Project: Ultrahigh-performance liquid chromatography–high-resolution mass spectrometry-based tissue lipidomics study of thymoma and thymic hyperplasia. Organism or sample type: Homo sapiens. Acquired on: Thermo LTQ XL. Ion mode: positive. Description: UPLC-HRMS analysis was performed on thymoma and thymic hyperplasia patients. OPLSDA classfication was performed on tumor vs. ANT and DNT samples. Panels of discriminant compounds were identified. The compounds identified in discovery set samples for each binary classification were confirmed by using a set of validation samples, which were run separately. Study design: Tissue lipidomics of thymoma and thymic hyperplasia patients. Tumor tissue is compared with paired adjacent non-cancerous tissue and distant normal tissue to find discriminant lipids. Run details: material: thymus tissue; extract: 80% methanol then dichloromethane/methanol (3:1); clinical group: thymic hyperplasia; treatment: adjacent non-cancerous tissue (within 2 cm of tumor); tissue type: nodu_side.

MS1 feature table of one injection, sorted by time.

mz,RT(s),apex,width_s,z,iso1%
776.553,53,2.2e4,10,-,-
907.642,53,2.2e4,6,-,-
322.295,53,2.1e4,5,-,-
841.602,53,2.0e4,5,2,88
370.295,53,2.0e4,4,-,-
901.135,53,1.9e4,9,2,128
834.593,53,1.8e4,8,-,-
702.532,53,1.8e4,7,-,-
885.627,53,1.8e4,6,2,97
592.094,53,1.8e4,8,-,-
813.096,53,1.7e4,8,-,-
973.684,53,1.7e4,6,-,-
582.090,53,1.7e4,5,-,-
660.139,53,1.5e4,5,-,-
981.189,53,1.5e4,9,-,-
302.215,53,1.4e4,8,-,-
600.448,53,1.3e4,7,2,66
864.632,53,1.3e4,4,-,-
995.695,53,1.3e4,7,-,-
611.439,53,1.2e4,5,-,-
463.130,53,1.2e4,4,-,-
799.847,53,1.1e4,13,-,-
526.408,53,1.1e4,5,-,-
242.285,54,1.0e5,7,-,-
177.034,54,5.9e4,22,-,-
336.326,54,5.6e4,5,1,17
784.063,54,2.9e4,8,2,55
614.482,54,2.8e4,6,-,-
673.496,54,2.6e4,7,2,76
768.555,54,2.4e4,7,2,118
674.461,54,2.3e4,5,-,-
578.436,54,2.1e4,6,-,-
390.276,54,1.9e4,6,-,-
654.331,54,1.4e4,4,-,-
615.777,54,1.2e4,5,-,-
295.275,55,5.3e4,5,-,-
116.143,55,1.8e4,13,-,-
702.515,55,1.8e4,7,2,108
725.031,55,1.8e4,5,-,-
797.577,55,1.8e4,5,2,103
959.177,55,1.3e4,6,-,-
228.232,55,1.3e4,5,-,-
530.322,55,1.3e4,5,-,-
518.319,55,1.2e4,5,-,-
937.165,55,1.2e4,5,-,-
526.430,56,5.3e4,6,1,24
570.457,56,4.0e4,6,1,37
312.326,56,3.1e4,7,-,-
384.357,56,2.0e4,17,-,-
651.481,56,1.7e4,6,2,103
314.269,56,1.6e4,5,-,-
819.589,56,1.5e4,6,2,107
893.137,56,1.1e4,5,-,-
454.292,57,7.2e4,6,1,15
374.303,57,6.6e4,7,1,14
482.405,57,6.6e4,5,1,21
534.451,57,5.7e4,5,1,42
681.006,57,2.0e4,5,-,-
319.284,57,1.8e4,5,-,-
753.550,57,1.7e4,6,2,74
496.354,57,1.6e4,7,-,-
731.537,57,1.6e4,6,2,75
348.288,57,1.5e4,10,-,-
944.173,57,1.2e4,7,-,-
827.099,57,1.2e4,6,-,-
533.504,58,1.1e5,5,1,19
309.327,58,4.5e4,5,-,-
292.285,58,4.1e4,7,-,-
485.359,58,3.7e4,5,1,31
427.356,58,3.0e4,6,1,40
775.563,58,2.0e4,6,-,-
501.332,58,1.8e4,5,-,-
446.419,58,1.5e4,5,-,-
480.308,59,8.4e4,7,1,17
438.378,59,6.7e4,7,1,15
533.429,59,1.7e4,5,-,-
821.569,59,1.4e4,6,2,81
461.361,59,1.3e4,11,-,-
275.259,59,1.1e4,7,-,-
256.301,59,1.1e4,5,-,-
316.231,59,1.0e5,5,1,12
394.352,59,5.7e4,6,1,18
445.367,59,5.0e4,23,1,40
328.321,59,3.0e4,5,-,-
429.499,59,1.2e4,8,-,-
480.344,60,7.1e4,7,1,17
601.334,60,6.2e4,5,1,27
583.322,60,5.8e4,5,1,25
618.360,60,5.2e4,6,1,25
364.216,60,3.6e4,9,1,22
326.372,60,3.2e4,5,1,21
281.263,60,2.4e4,6,-,-
643.471,60,1.8e4,5,-,-
716.550,60,1.7e4,9,-,-
245.227,60,1.4e4,6,-,-
799.556,60,1.3e4,6,2,106
510.354,60,1.2e4,7,-,-
778.043,60,1.1e4,6,-,-
263.238,61,8.5e4,6,1,8
617.597,61,8.3e4,8,1,35
